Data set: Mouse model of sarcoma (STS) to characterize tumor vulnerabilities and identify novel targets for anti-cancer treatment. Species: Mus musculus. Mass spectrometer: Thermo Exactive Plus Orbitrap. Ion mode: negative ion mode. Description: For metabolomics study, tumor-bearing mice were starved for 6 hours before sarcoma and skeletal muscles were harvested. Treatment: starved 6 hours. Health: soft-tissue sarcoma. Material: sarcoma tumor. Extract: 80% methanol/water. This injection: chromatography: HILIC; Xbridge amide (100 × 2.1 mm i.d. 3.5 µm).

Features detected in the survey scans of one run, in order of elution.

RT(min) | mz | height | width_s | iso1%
8.91 | 376.906 | 2.6e5 | 5 | -
8.91 | 352.868 | 2.2e5 | 5 | -
8.91 | 432.815 | 2.1e5 | 5 | -
8.91 | 450.845 | 1.9e5 | 6 | -
8.91 | 337.092 | 1.8e5 | 5 | -
8.91 | 328.891 | 1.5e5 | 5 | -
8.91 | 474.883 | 1.4e5 | 6 | -
8.91 | 378.865 | 1.2e5 | 7 | -
8.91 | 280.888 | 1.1e5 | 6 | -
8.91 | 394.860 | 1.1e5 | 5 | -
8.91 | 492.836 | 1.0e5 | 5 | -
8.91 | 466.813 | 7.6e4 | 4 | -
8.91 | 370.947 | 7.2e4 | 7 | -
8.91 | 237.989 | 6.7e4 | 13 | -
8.91 | 478.840 | 5.1e4 | 7 | -
8.91 | 368.836 | 5.1e4 | 5 | -
8.91 | 115.984 | 3.6e4 | 21 | -
8.91 | 296.959 | 3.0e4 | 7 | -
8.93 | 394.896 | 1.8e5 | 19 | -
8.93 | 486.889 | 1.4e5 | 19 | -
8.93 | 157.055 | 1.3e5 | 16 | -
8.93 | 214.956 | 1.2e5 | 21 | -
8.93 | 116.978 | 1.2e5 | 16 | -
8.93 | 728.748 | 1.0e5 | 5 | -
8.93 | 292.924 | 9.7e4 | 21 | -
8.93 | 662.768 | 7.1e4 | 6 | -
8.93 | 373.922 | 6.9e4 | 8 | -
8.93 | 466.874 | 6.8e4 | 19 | -
8.93 | 524.844 | 6.4e4 | 8 | -
8.93 | 657.792 | 4.7e4 | 16 | -
8.93 | 547.826 | 3.8e4 | 5 | -
8.93 | 300.005 | 3.4e4 | 21 | -
8.93 | 228.039 | 3.0e4 | 5 | -
8.95 | 526.833 | 3.3e5 | 16 | -
8.95 | 510.883 | 2.8e5 | 14 | 16
8.95 | 650.854 | 2.7e5 | 15 | 15
8.95 | 646.803 | 2.6e5 | 18 | -
8.95 | 412.907 | 2.2e5 | 18 | -
8.95 | 670.839 | 1.8e5 | 16 | -
8.95 | 564.852 | 1.5e5 | 16 | -
8.95 | 160.968 | 1.3e5 | 21 | -
8.95 | 826.726 | 1.2e5 | 16 | -
8.95 | 755.772 | 1.1e5 | 13 | -
8.95 | 492.873 | 1.1e5 | 18 | -
8.95 | 412.958 | 1.1e5 | 20 | -
8.95 | 707.781 | 9.8e4 | 12 | -
8.95 | 390.900 | 9.7e4 | 18 | -
8.95 | 706.783 | 8.8e4 | 12 | -
8.95 | 820.767 | 8.6e4 | 10 | -
8.95 | 763.788 | 8.1e4 | 3 | -
8.95 | 672.838 | 7.9e4 | 14 | -
8.95 | 649.859 | 7.9e4 | 15 | -
8.95 | 708.779 | 7.3e4 | 14 | -
8.95 | 494.871 | 6.8e4 | 16 | -
8.95 | 564.791 | 6.7e4 | 19 | -
8.95 | 923.705 | 6.6e4 | 13 | -
8.95 | 807.258 | 6.6e4 | 7 | -
8.95 | 396.894 | 6.6e4 | 18 | -
8.95 | 813.774 | 6.3e4 | 12 | -
8.95 | 770.818 | 6.1e4 | 14 | -
8.95 | 590.889 | 5.9e4 | 6 | -
8.95 | 858.726 | 5.8e4 | 13 | -
8.95 | 780.824 | 5.8e4 | 5 | -
8.95 | 254.950 | 4.5e4 | 16 | -
8.95 | 242.950 | 3.8e4 | 15 | -
8.97 | 787.797 | 3.5e5 | 10 | -
8.97 | 630.904 | 3.4e5 | 12 | 18
8.97 | 788.790 | 3.4e5 | 10 | 18
8.97 | 690.814 | 3.3e5 | 13 | 25
8.97 | 886.767 | 2.9e5 | 10 | 27
8.97 | 885.773 | 2.7e5 | 9 | -
8.97 | 854.747 | 2.6e5 | 9 | -
8.97 | 834.778 | 2.5e5 | 9 | 51
8.97 | 689.818 | 2.4e5 | 14 | -
8.97 | 608.861 | 2.2e5 | 13 | -
8.97 | 592.831 | 2.2e5 | 15 | -
8.97 | 938.735 | 2.1e5 | 13 | -
8.97 | 903.735 | 2.1e5 | 12 | 75
8.97 | 624.813 | 1.8e5 | 15 | -
8.97 | 756.771 | 1.7e5 | 13 | -
8.97 | 802.819 | 1.6e5 | 9 | -
8.97 | 536.881 | 1.5e5 | 12 | -
8.97 | 494.957 | 1.5e5 | 15 | -
8.97 | 866.796 | 1.4e5 | 12 | -
8.97 | 884.270 | 1.3e5 | 10 | 53
8.97 | 856.743 | 1.3e5 | 10 | -
8.97 | 715.797 | 1.2e5 | 12 | 48
8.97 | 144.973 | 1.2e5 | 19 | -
8.97 | 160.993 | 1.2e5 | 14 | -
8.97 | 722.790 | 1.2e5 | 14 | -
8.97 | 826.860 | 1.1e5 | 10 | -
8.97 | 765.786 | 1.0e5 | 12 | -
8.97 | 510.934 | 1.0e5 | 15 | -
8.97 | 772.774 | 9.4e4 | 8 | -
8.97 | 626.812 | 8.5e4 | 14 | -
8.97 | 855.250 | 7.9e4 | 10 | 74
8.97 | 674.799 | 7.7e4 | 15 | -
8.97 | 900.797 | 7.2e4 | 9 | -
8.97 | 964.773 | 6.8e4 | 10 | -
8.97 | 158.982 | 6.8e4 | 15 | -
